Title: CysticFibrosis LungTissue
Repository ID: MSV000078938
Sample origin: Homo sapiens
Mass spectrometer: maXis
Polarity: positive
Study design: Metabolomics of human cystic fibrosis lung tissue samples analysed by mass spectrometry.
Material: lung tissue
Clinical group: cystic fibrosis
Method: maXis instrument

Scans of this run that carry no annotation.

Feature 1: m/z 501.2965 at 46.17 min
[461.2642, 100]
[341.3046, 38]
[443.2469, 34]
[120.9658, 29]
[462.2599, 22]
[176.9927, 20]
[381.2880, 19]
[322.8704, 16]
[342.3065, 16]
[436.8568, 16]
[195.0054, 13]
[164.0144, 12]
[438.8190, 12]
[447.4757, 12]
[272.2547, 11]
[420.8160, 11]

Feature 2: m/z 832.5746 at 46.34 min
[184.0731, 100]
[832.5625, 16]
[830.5795, 15]
[646.4800, 9]
[649.5447, 9]
[828.5420, 8]
[244.1337, 8]
[354.3102, 8]
[659.3703, 7]
[125.0056, 7]
[773.5229, 6]
[341.3100, 6]
[786.6636, 6]

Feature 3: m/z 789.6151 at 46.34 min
[184.0743, 100]
[786.5960, 18]
[787.6171, 14]
[185.0745, 10]
[789.6186, 10]
[785.5792, 9]
[186.0835, 8]
[787.4876, 8]
[169.9785, 8]
[491.7952, 7]
[187.0876, 6]
[603.5385, 5]
[605.5255, 5]
[124.9950, 5]
[724.7266, 5]

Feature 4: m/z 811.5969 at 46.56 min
[184.0729, 100]
[807.5918, 16]
[809.5936, 15]
[811.6066, 14]
[185.0758, 12]
[807.5598, 11]
[808.5928, 10]
[150.1276, 8]
[150.0591, 6]
[124.9970, 6]
[506.4028, 6]
[637.3939, 6]
[808.6696, 5]
[185.1070, 4]
[595.1833, 4]

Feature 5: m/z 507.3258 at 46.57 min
[507.3304, 100]
[421.2250, 5]
[171.0584, 4]
[381.1920, 4]
[200.1007, 3]
[155.0701, 3]
[259.1196, 3]
[382.1935, 3]
[422.2207, 2]
[243.1210, 2]
[187.0924, 2]
[158.0816, 2]
[440.8274, 2]
[504.4280, 2]
[505.3285, 2]
[434.0909, 1]
[215.0962, 1]
[285.3441, 1]
[262.1230, 1]
[127.0376, 1]
[111.0431, 1]
[444.7953, 1]

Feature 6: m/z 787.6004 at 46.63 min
[184.0730, 100]
[784.5869, 22]
[785.5976, 21]
[787.6030, 15]
[185.0760, 13]
[783.5665, 10]
[604.5105, 6]
[616.8571, 5]
[146.9767, 5]
[186.0797, 5]
[603.5643, 4]

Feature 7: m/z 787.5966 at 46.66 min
[184.0742, 100]
[784.5831, 15]
[785.5804, 14]
[783.5649, 12]
[125.0000, 6]
[185.0743, 6]
[785.4587, 5]
[397.7887, 4]
[204.1548, 4]

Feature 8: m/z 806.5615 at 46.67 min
[184.0728, 100]
[806.5643, 35]
[185.0744, 24]
[623.5581, 9]
[804.5314, 8]
[115.8487, 6]
[183.8726, 6]
[506.3713, 6]
[745.4662, 5]
[622.4896, 4]
[263.2399, 4]
[124.9951, 4]
[146.9847, 4]
[207.9918, 4]

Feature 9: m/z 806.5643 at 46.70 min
[184.0741, 100]
[806.5753, 50]
[146.9831, 14]
[804.5593, 11]
[185.0750, 10]
[621.4922, 6]
[747.5074, 6]
[124.9946, 6]
[748.5134, 6]
[804.5200, 5]
[148.9942, 5]
[150.8760, 5]
[625.5128, 5]
[408.3294, 5]
[95.0847, 4]
[465.2299, 4]
[630.2823, 4]
[623.5128, 4]
[749.5010, 4]
[745.4853, 4]
[166.0670, 3]

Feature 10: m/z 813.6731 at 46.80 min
[184.0739, 100]
[810.5903, 25]
[811.5898, 14]
[146.9830, 9]
[84.9145, 8]
[811.6511, 7]
[177.0014, 7]
[204.1904, 7]
[610.6115, 7]
[627.5428, 5]
[806.5620, 5]
[186.0808, 5]
[207.9914, 5]
[809.5951, 5]
[809.6523, 4]

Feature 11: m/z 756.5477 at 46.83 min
[184.0738, 100]
[754.5385, 8]
[185.0782, 6]
[124.9988, 6]
[67.0222, 3]
[705.2513, 3]

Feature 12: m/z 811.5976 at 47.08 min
[184.0737, 100]
[185.0791, 13]
[811.6063, 13]
[808.5786, 12]
[807.5786, 7]
[807.5307, 6]
[341.3055, 6]
[625.4967, 5]
[146.9812, 4]
[208.0013, 4]
[627.5286, 4]
[186.0763, 4]
